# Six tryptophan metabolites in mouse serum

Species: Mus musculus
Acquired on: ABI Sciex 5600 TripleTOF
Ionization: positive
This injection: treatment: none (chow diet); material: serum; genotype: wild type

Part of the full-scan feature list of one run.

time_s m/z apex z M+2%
1041 790.6323 1.1e3 - -
1041 778.5672 1.1e3 - -
1041 816.6322 1.1e3 - -
1041 743.5403 8.2e2 - -
1041 846.5318 7.5e2 - -
1041 184.0731 6.4e2 - -
1041 336.2763 5.8e2 - -
1041 797.5317 4.9e2 - -
1044 836.6077 1.3e3 - -
1044 504.3425 1.2e3 - -
1044 602.4126 1.0e3 - -
1044 401.3398 1.0e3 - -
1044 369.3501 6.2e2 - -
1044 782.0795 5.8e2 - -
1044 799.5229 5.2e2 - -
1044 413.2652 4.7e2 - -
1044 433.2533 4.7e2 - -
1046 817.5700 1.2e3 - -
1046 380.2419 8.7e2 - -
1046 789.6154 8.5e2 - -
1046 772.5230 5.4e2 - -
1046 98.9606 3.4e2 - -
1046 502.3268 3.3e2 - -
1046 506.3568 3.1e2 - -
1049 746.5678 1.4e3 - -
1049 776.5758 9.6e2 - -
1049 421.7524 5.8e2 - -
1049 436.3036 5.1e2 - -
1049 825.5684 5.1e2 - -
1049 836.0308 4.1e2 - -
1049 427.2496 3.4e2 - -
1052 531.2696 1.2e3 1 -
1052 351.2827 9.7e2 2 -
1052 379.2412 8.7e2 - -
1052 840.5618 8.5e2 - -
1052 754.5755 6.9e2 - -
1052 771.0190 3.2e2 - -
1052 370.2569 3.1e2 - -
1052 392.3393 3.1e2 - -
1054 709.5094 7.4e2 - -
1054 880.4795 5.0e2 - -
1057 801.5733 5.4e2 - -
1057 575.5030 5.0e2 - -
1057 339.1624 4.6e2 - -
1059 849.5550 5.1e2 - -
1059 833.5330 5.0e2 - -
1059 859.5968 4.4e2 - -
1062 363.1638 1.2e3 - -
1062 840.5660 9.0e2 1 -
1062 381.3505 8.0e2 1 -
1062 282.2781 5.9e2 - -
1062 816.5413 4.0e2 - -
1062 824.6478 3.4e2 - -
1062 250.1783 2.7e2 - -
1065 836.6635 1.2e3 - -
1065 822.5467 1.0e3 - -
1065 846.5437 8.0e2 - -
1065 788.6696 5.0e2 - -
1065 726.5429 4.7e2 - -
1065 843.5588 4.3e2 - -
1065 411.2681 3.8e2 - -
1067 479.3289 9.0e2 - -
1067 848.6473 5.5e2 - -
1067 907.5694 4.6e2 1 -
1067 783.0915 4.5e2 - -
1070 930.4872 5.0e2 - -
1070 623.4979 3.4e2 - -
1072 552.3999 1.3e3 1 -
1072 419.7492 7.1e2 - -
1072 842.5721 6.8e2 - -
1072 408.7461 5.4e2 - -
1072 408.3476 4.6e2 - -
1072 435.8055 4.6e2 - -
1072 746.5974 4.2e2 - -
1072 692.5475 3.0e2 - -
1075 742.5326 1.2e3 - -
1075 775.5712 1.1e3 - -
1075 823.5374 1.1e3 - -
1075 836.0344 4.5e2 - -
1075 444.7557 4.0e2 - -
1077 771.6001 1.2e3 - -
1077 804.0305 7.3e2 - -
1077 406.7460 4.7e2 - -
1077 868.5243 4.6e2 - -
1077 69.9930 2.2e2 - -
1080 802.6225 8.8e2 - -
1080 426.3172 6.3e2 - -
1080 691.5325 5.0e2 - -
1080 793.0430 5.0e2 - -
1083 825.5437 1.1e3 - -
1083 718.5786 1.1e3 1 -
1083 848.5408 9.9e2 - -
1085 705.5498 1.2e3 - -
1085 745.5548 1.1e3 - -
1085 896.5450 1.1e3 - -
1085 800.5752 1.1e3 - -
1085 826.5358 1.0e3 - -
1085 829.0560 9.1e2 - -
1085 790.6269 9.0e2 - -
1085 720.5503 8.3e2 - -
